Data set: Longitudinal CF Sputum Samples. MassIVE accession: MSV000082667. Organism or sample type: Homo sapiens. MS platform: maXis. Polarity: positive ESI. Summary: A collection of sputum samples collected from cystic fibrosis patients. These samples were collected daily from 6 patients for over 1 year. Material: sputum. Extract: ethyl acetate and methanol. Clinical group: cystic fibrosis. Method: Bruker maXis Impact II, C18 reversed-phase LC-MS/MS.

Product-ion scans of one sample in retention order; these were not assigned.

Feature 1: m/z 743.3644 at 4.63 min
large [> 10 %]:
246.090 333.120 417.245 462.181 480.191 564.313 733.857 734.359 734.856 743.362

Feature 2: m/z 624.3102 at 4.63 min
large [> 10 %]:
185.162 213.156 247.109 622.032
small [≤ 10 %]:
219.122 248.116 414.179 501.249 507.551 526.081

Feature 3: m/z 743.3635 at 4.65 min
large [> 10 %]:
104.051 229.155 246.089 315.118 333.127 462.176 480.191 565.306 734.847 743.359

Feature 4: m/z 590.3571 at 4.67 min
large [> 10 %]:
200.138 201.121 212.100 228.132 229.118 325.188 341.217 342.202 440.283 442.268

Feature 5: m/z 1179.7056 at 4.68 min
large [> 10 %]:
442.270 719.438 737.464 738.450 739.439 740.448 741.438 1062.651 1179.709
small [≤ 10 %]:
1156.364

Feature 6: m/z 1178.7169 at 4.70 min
large [> 10 %]:
413.276 440.296 443.264 737.459 739.441 740.435 1178.721
small [≤ 10 %]:
469.332 742.442 1026.952

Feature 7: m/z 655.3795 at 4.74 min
large [> 10 %]:
231.170 246.091 325.188 359.173 440.284 442.263 458.247 472.257 571.325 622.354

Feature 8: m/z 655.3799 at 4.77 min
large [> 10 %]:
212.102 246.090 325.187 359.174 360.175 442.264 472.255 473.258 571.326 572.330

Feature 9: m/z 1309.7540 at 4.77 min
large [> 10 %]:
739.435 740.454 868.505 1309.752
small [≤ 10 %]:
181.145 442.258 571.320 685.413 1115.916 1306.753

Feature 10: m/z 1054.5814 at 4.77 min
large [> 10 %]:
518.296 631.390 760.424 923.486 1054.584
small [≤ 10 %]:
490.299 761.417 762.441 924.483 924.519

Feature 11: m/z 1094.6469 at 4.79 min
large [> 10 %]:
229.151 439.285 496.309 599.340 866.506 1094.640
small [≤ 10 %]:
440.289 666.418 867.506 1003.773

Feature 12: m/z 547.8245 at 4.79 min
large [> 10 %]:
173.126 201.122 229.156 230.159 269.186 451.234
small [≤ 10 %]:
159.087 440.260 486.245 491.243

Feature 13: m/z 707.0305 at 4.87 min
large [> 10 %]:
184.076 187.151 229.155 267.118 345.155 373.195 452.246 644.000 684.314 694.632

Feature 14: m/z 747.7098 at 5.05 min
large [> 10 %]:
120.080 184.075 201.066 246.089 247.090 333.124 704.376 741.382 741.689 747.713

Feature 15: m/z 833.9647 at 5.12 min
large [> 10 %]:
279.139 322.143 450.237 519.220 520.225 563.323 564.331 662.388 775.478 833.972

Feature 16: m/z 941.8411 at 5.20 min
large [> 10 %]:
172.070 216.133 371.237 374.150 662.383 736.414 854.217 895.266 939.417 940.114

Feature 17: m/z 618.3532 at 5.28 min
large [> 10 %]:
86.095 132.083 168.040 185.160 213.168 231.170 377.181 503.276 520.233 553.303

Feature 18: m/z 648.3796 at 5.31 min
large [> 10 %]:
173.135 229.154 315.168 316.172 429.252 485.267 640.355 645.146 646.155
small [≤ 10 %]:
470.269

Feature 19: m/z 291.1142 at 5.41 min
large [> 10 %]:
103.051 183.090 197.037 208.054 211.087 212.092
small [≤ 10 %]:
166.064 189.047 198.044 225.074

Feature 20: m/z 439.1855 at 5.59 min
large [> 10 %]:
84.959 116.071 144.043 188.032 190.018 206.044 207.049 347.102 383.133
small [≤ 10 %]:
394.828

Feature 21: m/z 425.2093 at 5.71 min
large [> 10 %]:
132.041 188.033 206.044 207.047 296.090 304.115 351.135
small [≤ 10 %]:
144.068 183.122 201.127

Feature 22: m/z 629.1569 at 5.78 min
large [> 10 %]:
197.040 435.111 453.125 454.131 519.128 611.150 629.149
small [≤ 10 %]:
86.097 311.189 488.938

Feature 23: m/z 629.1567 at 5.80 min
large [> 10 %]:
431.122 453.125 454.130 629.159
small [≤ 10 %]:
255.110 315.125 435.110 455.133 531.132 612.150

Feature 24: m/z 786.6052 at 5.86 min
large [> 10 %]:
184.071 603.535 605.548 606.550
small [≤ 10 %]:
120.069 326.175 597.836 604.543 607.794 786.598

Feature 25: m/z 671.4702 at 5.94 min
large [> 10 %]:
129.100 186.123 299.204 435.332 453.346 548.422 566.428 671.470
small [≤ 10 %]:
197.162 549.424

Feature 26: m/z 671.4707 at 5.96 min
large [> 10 %]:
129.101 130.105 186.122 187.126 453.344 538.433 548.419 566.426 567.433 671.469

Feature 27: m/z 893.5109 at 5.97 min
large [> 10 %]:
229.154 230.157 691.886 792.434 868.516
small [≤ 10 %]:
437.212 541.321 632.566 692.377 792.924

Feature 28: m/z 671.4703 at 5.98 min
large [> 10 %]:
84.079 129.101 186.124 217.138 243.137 437.188 453.339 566.424 567.424 671.479

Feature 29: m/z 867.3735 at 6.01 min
large [> 10 %]:
437.188 453.166 454.172 455.160 603.535 605.556 606.556
small [≤ 10 %]:
548.790 613.916 773.927

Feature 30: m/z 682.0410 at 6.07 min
large [> 10 %]:
142.023 437.190 438.196 449.249 476.280
small [≤ 10 %]:
622.047 650.341 656.715 657.349 675.747

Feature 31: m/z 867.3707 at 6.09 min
large [> 10 %]:
453.165 454.170 455.175
small [≤ 10 %]:
437.195

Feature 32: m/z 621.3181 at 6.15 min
large [> 10 %]:
95.085 136.074 185.134 249.159 250.155 361.272 435.229 562.249 613.106 619.296

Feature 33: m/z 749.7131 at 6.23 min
large [> 10 %]:
136.073 184.072 249.161 277.153 361.274 437.189 605.548 606.556 746.599 749.709

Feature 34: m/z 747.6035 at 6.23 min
large [> 10 %]:
86.092 136.073 184.071 242.148 249.160 413.243 603.535 604.536 605.554 606.553

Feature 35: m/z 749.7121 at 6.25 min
large [> 10 %]:
184.069 249.159 250.166 277.153 337.102 361.268 437.190 605.548 606.547 747.591

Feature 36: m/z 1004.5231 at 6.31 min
large [> 10 %]:
136.072 283.127 284.130 396.155 414.171 415.173 513.243 866.460 910.470 1004.530

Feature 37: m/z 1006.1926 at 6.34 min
large [> 10 %]:
136.074 283.127 284.127 295.111 414.167 415.173 513.238 834.107 867.150 1004.523

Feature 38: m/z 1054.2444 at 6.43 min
large [> 10 %]:
358.171 359.174 471.255 1054.252
small [≤ 10 %]:
212.102 261.113 360.174 472.252 480.306 595.274

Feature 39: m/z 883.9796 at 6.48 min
large [> 10 %]:
212.103 341.144 358.172 359.174 603.537 605.545 606.549 627.533
small [≤ 10 %]:
214.157 880.403

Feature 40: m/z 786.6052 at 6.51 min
large [> 10 %]:
184.072 603.532 604.538 605.548
small [≤ 10 %]:
124.999 185.077 339.291 352.287 446.338 606.548

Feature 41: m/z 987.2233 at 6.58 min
large [> 10 %]:
313.163 313.269 314.276 358.171 359.177 471.255
small [≤ 10 %]:
357.075 454.296 682.038 831.472

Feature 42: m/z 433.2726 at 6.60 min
large [> 10 %]:
116.013 133.064 144.004 226.248 241.201 267.212 284.240 285.261 387.281
small [≤ 10 %]:
162.017

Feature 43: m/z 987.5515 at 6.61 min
large [> 10 %]:
358.172 359.170 496.340 518.320
small [≤ 10 %]:
184.069 185.130 471.254 584.343 599.390 916.064

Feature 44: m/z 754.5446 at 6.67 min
large [> 10 %]:
184.071 268.223 282.276 382.270 754.541
small [≤ 10 %]:
260.197 283.281 313.272 361.274 362.276

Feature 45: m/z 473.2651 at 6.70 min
large [> 10 %]:
313.271 415.216 433.230
small [≤ 10 %]:
140.065 164.004 314.272 351.386 449.199

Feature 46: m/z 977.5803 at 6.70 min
large [> 10 %]:
313.267 339.290 454.293 455.294 496.339 497.342 518.322 519.326
small [≤ 10 %]:
498.335 520.332

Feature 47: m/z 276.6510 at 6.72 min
large [> 10 %]:
104.105 112.987 121.096 131.003 167.022 184.072 192.955 198.968 216.980 239.021

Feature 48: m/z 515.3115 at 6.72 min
large [> 10 %]:
104.105 313.276 459.246 478.328 515.313
small [≤ 10 %]:
86.092 146.981 460.252 485.774

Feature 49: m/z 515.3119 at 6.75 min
large [> 10 %]:
104.104 459.246
small [≤ 10 %]:
146.980 313.277 314.276 460.247 478.345 485.774 515.315

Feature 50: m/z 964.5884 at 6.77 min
large [> 10 %]:
339.287 340.290 480.310
small [≤ 10 %]:
313.276 341.296 481.315

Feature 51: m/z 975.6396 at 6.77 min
large [> 10 %]:
184.073 339.289 496.336 497.342 522.349
small [≤ 10 %]:
104.104 313.277 502.288 524.354 544.323

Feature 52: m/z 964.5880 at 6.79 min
large [> 10 %]:
184.074 313.271 339.287 340.296 522.341 544.336 545.339
small [≤ 10 %]:
217.127 480.308 481.315

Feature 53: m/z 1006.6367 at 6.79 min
large [> 10 %]:
184.070 339.288 522.355 523.356
small [≤ 10 %]:
518.323 524.298 524.362 544.330 545.344 823.413

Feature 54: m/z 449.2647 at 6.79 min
large [> 10 %]:
103.052 131.049 197.044 212.072 230.082 255.111 425.133 431.121 432.140 435.114

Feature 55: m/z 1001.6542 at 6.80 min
large [> 10 %]:
184.073 496.342 518.321 522.353 523.349 544.334
small [≤ 10 %]:
339.285 574.409 673.390 709.800

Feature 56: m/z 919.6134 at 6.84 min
large [> 10 %]:
339.285 397.270 419.258 422.300 440.312 441.314 462.296 480.306 481.315 482.360

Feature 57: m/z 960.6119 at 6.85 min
large [> 10 %]:
339.288 340.291 462.298 480.307 481.311 482.358 483.361
small [≤ 10 %]:
419.256 463.299 482.317

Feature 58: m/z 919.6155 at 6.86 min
large [> 10 %]:
339.287 340.291 438.299 439.300 440.311 462.296 480.307 481.307 482.359 483.359

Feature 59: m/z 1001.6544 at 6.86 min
large [> 10 %]:
480.309 482.359 522.354 523.359
small [≤ 10 %]:
184.072 339.286 483.361 504.343 524.357

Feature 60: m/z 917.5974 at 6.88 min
large [> 10 %]:
339.288 438.296 439.302 462.295 480.307 481.311 482.358
small [≤ 10 %]:
340.290 463.300 483.362

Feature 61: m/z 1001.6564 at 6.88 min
large [> 10 %]:
482.358 522.353 523.358
small [≤ 10 %]:
104.105 184.071 480.343 483.362 524.361

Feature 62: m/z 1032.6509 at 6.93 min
large [> 10 %]:
339.290 522.355 523.358
small [≤ 10 %]:
104.105 184.073 292.104 502.314 524.299 525.299 599.342

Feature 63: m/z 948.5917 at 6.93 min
large [> 10 %]:
266.285 438.294 439.303
small [≤ 10 %]:
169.135 339.287 364.256 420.292 440.308 544.332 813.025

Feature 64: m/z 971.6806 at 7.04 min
large [> 10 %]:
464.310 506.329 508.281 508.375 509.380 510.357
small [≤ 10 %]:
104.108 365.302 507.355 511.360

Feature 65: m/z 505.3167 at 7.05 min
large [> 10 %]:
104.105 184.072 240.097 365.303
small [≤ 10 %]:
86.095 124.997 181.025 216.060 334.309 366.308

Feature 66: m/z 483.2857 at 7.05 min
large [> 10 %]:
176.992 339.286 425.237 443.251 459.216
small [≤ 10 %]:
104.106 140.065 195.004 310.304 340.297

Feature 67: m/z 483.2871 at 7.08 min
large [> 10 %]:
104.104 176.991 184.070 241.104 308.289 313.275 339.288 425.242 443.254 459.223

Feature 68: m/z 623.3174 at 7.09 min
large [> 10 %]:
176.991 265.008 283.019 341.306 342.310 357.056 365.132 443.251 461.266 623.317

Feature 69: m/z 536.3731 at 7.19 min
large [> 10 %]:
104.105 124.998 184.072 534.394
small [≤ 10 %]:
86.094 97.062 185.073

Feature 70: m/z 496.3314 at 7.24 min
large [> 10 %]:
184.073 353.303 354.307 393.294 452.361 494.354
small [≤ 10 %]:
104.104 124.998 322.307 323.316

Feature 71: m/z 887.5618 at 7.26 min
large [> 10 %]:
184.073 283.020 341.304 625.513 626.516 627.535 628.531 629.546 630.554 887.561

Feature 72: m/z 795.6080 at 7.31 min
large [> 10 %]:
184.073 606.552 607.553
small [≤ 10 %]:
124.997 353.294 605.557 608.555 795.611

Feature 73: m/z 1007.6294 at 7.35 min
large [> 10 %]:
341.303 464.313 482.322 483.326
small [≤ 10 %]:
342.308 421.268 484.332 524.370 526.294 526.308

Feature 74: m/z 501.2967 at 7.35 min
large [> 10 %]:
341.303 443.253 461.262
small [≤ 10 %]:
195.000 364.967 462.272 477.226 495.237

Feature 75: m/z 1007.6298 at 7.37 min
large [> 10 %]:
482.323 524.370 525.373
small [≤ 10 %]:
184.071 341.306 464.310 483.328 526.375

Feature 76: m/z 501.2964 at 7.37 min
large [> 10 %]:
341.304 443.253 461.263
small [≤ 10 %]:
164.011 195.001 361.269 363.285 462.265 477.232

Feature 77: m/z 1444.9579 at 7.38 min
large [> 10 %]:
482.321 483.324 524.369 963.634 964.644 965.637 1444.961
small [≤ 10 %]:
482.362 526.371 527.330

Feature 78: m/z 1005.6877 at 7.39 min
large [> 10 %]:
482.322 524.369 525.374
small [≤ 10 %]:
526.377

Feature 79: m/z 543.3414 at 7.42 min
large [> 10 %]:
104.106 146.980 487.279 488.276 525.366
small [≤ 10 %]:
256.261 349.198 524.386 534.851 540.272

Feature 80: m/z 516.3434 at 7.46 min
large [> 10 %]:
98.983 155.009 341.304 342.308 344.330
small [≤ 10 %]:
173.018 343.312 345.329 362.341 516.340

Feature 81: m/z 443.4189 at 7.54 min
large [> 10 %]:
324.327 325.327 355.185
small [≤ 10 %]:
94.979 135.124 185.075 187.096 285.067 357.231 391.222

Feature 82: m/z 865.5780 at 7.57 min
large [> 10 %]:
184.072 265.260 448.313 466.325 601.514 603.531 604.536 605.549 606.549 862.503

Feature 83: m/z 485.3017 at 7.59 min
large [> 10 %]:
176.991 294.311 445.266
small [≤ 10 %]:
290.942 313.272 341.305 364.967 427.257 446.272 461.227

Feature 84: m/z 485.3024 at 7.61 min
large [> 10 %]:
176.990 195.001 341.300 342.301 427.254 445.268 446.264
small [≤ 10 %]:
123.079 179.063 443.218

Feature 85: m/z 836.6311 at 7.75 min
large [> 10 %]:
184.072 361.267 577.521
small [≤ 10 %]:
185.074 207.993 578.518 652.550 653.554 655.560 776.591

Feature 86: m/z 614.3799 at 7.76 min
large [> 10 %]:
126.052 138.053 168.064 186.075 204.086 264.267 282.278 366.136 520.506 521.510

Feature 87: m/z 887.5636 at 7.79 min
large [> 10 %]:
184.074 283.017 341.306 342.306 625.519 627.531 628.540 629.546 630.551 887.555

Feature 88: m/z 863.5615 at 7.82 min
large [> 10 %]:
184.072 601.530 603.530 604.535 605.544 606.548
small [≤ 10 %]:
137.130 149.135 264.267 330.148

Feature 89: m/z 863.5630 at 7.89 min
large [> 10 %]:
184.071 601.509 603.534 604.539 605.547 606.560
small [≤ 10 %]:
337.271 361.277 602.525 677.532

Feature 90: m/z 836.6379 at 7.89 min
large [> 10 %]:
184.072 653.561 655.560
small [≤ 10 %]:
121.109 361.277 362.271 363.285 578.515 695.630 776.594

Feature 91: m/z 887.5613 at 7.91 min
large [> 10 %]:
184.071 203.182 283.016 341.304 625.517 626.544 627.533 628.537 629.550 630.563

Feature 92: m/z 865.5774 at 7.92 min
large [> 10 %]:
184.072 521.521 602.520 603.538 604.534 605.548 606.556
small [≤ 10 %]:
264.266 265.258 601.519

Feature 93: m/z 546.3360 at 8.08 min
large [> 10 %]:
263.044 319.108 320.109 372.357 375.170 376.172 431.241
small [≤ 10 %]:
373.363 432.235 509.272

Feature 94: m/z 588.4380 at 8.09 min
large [> 10 %]:
101.077 104.105 152.037 184.072 264.268 265.221 340.176 375.179 586.426 588.438

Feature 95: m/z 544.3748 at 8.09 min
large [> 10 %]:
184.075 319.109 372.357 373.366 375.170 390.373 431.240 544.380
small [≤ 10 %]:
376.173 526.356

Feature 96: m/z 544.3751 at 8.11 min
large [> 10 %]:
319.111 320.108 372.362 375.172 431.237 544.372
small [≤ 10 %]:
376.176 390.366 393.181 487.287

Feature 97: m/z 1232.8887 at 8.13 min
large [> 10 %]:
184.070 204.084 366.139 367.141 368.141 520.512 742.574 746.602 747.608 748.607

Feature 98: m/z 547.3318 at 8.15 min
large [> 10 %]:
263.043 319.110 375.170 376.179 431.234
small [≤ 10 %]:
85.068 259.990 393.189 394.195 509.273

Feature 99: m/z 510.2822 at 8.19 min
large [> 10 %]:
124.079 147.121 198.969 273.155 281.093 453.223 454.214 510.281
small [≤ 10 %]:
181.078 453.058

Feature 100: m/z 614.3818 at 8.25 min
large [> 10 %]:
138.053 168.064 186.073 204.085 264.268 265.272 366.139 520.509 521.517
small [≤ 10 %]:
282.275
